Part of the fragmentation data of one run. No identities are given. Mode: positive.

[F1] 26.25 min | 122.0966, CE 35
122.0968[100]
79.0549[1]
107.0738[1]

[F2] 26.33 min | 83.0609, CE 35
83.0610[100]
56.7402[4]
62.1367[4]
56.5220[4]

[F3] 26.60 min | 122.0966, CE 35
122.0967[100]
79.0549[1]

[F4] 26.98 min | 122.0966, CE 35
122.0968[100]
79.0549[1]

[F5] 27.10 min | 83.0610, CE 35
83.0611[100]
74.3891[5]
51.6151[4]
76.3549[4]
73.6037[4]
62.7405[4]
55.1679[4]

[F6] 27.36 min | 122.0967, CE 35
122.0967[100]
79.0549[1]

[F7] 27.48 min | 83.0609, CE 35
83.0610[100]
74.9010[4]
62.0775[3]
63.0698[3]

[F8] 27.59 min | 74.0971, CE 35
74.0971[100]
62.6814[1]
62.1376[1]
53.4142[1]

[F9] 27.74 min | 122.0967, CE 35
122.0968[100]
79.0549[1]

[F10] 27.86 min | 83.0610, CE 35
83.0611[100]
73.1039[4]
78.8931[4]
56.0505[4]

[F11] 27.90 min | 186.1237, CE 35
186.1241[100]
140.1184[3]
173.2146[1]

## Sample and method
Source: Mus musculus
Mass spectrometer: Thermo Q Exactive Orbitrap
Study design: Primary NK cells from human blood and mouse spleen were profiled by metabolomics either freshly isolated or after 3 days of IL-2/IL-15 culture. The design compares naive and cytokine-activated NK cells.
Treatment: IL-2 and IL-15 stimulation
Material: primary NK cells from spleen
Project: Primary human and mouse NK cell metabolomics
